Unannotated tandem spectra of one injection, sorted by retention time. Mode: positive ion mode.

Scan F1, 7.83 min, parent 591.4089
163.0726	20
177.0883	100
179.1040	14
193.1197	21
207.0989	39
223.1301	47
239.1251	14
253.1407	31
295.1878	20
357.2253	8

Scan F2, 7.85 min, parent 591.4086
163.0727	24
177.0884	100
179.1040	15
193.1197	25
207.0990	45
223.1303	48
239.1247	15
253.1409	28
295.1877	25
357.2236	8

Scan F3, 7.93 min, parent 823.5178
161.1063	2
184.0734	17
185.0759	2
277.1790	2
339.2849	3
349.1985	11
497.3098	14
567.2771	24
745.7134	2
823.5144	100

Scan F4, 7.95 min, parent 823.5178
184.0734	9
185.0764	1
277.1810	1
339.2884	2
349.1992	12
432.3651	1
497.3080	13
567.2780	21
774.7510	1
823.5161	100

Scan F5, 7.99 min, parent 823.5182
184.0735	15
339.2882	2
349.1987	13
497.3084	13
567.2770	23
735.8939	2
747.0201	3
747.1359	2
796.2178	2
823.5151	100

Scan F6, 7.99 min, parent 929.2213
91.0579	4
355.0703	8
356.0704	7
357.0690	12
358.0673	12
360.0295	4
361.0265	5
362.0263	4
373.0982	4
929.2260	100

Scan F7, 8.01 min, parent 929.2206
91.0578	9
299.0613	6
355.0689	8
356.0712	9
357.0691	19
358.0700	12
359.0281	6
361.0262	9
362.0264	6
929.2253	100

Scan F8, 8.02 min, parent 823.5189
184.0737	30
339.2869	8
349.1964	7
447.1435	4
497.3090	10
524.1768	4
567.2787	23
671.1986	5
745.6494	8
823.5195	100

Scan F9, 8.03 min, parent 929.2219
91.0577	10
299.0612	6
301.0600	6
355.0712	9
356.0705	12
357.0688	19
358.0678	14
360.0288	8
361.0266	12
929.2245	100

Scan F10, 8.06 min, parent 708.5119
184.0727	5
439.2020	10
495.2660	94
551.3287	100
607.3913	93
663.4534	54
708.5023	8

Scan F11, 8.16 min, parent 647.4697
177.0883	100
193.1197	50
207.0989	27
223.1302	52
253.1408	12
265.1770	6
295.1877	38
325.1982	6
341.2295	5
413.2867	10

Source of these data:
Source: Bauhinia tomentosa
Mass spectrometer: Orbitrap Fusion
Preparation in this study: Methanolic extracts of plant tissue analysed on an Orbitrap Fusion mass spectrometer.
Extract: methanol
Method: Orbitrap Fusion
Material: seed
Dataset: Moroidin producing plant extracts
MassIVE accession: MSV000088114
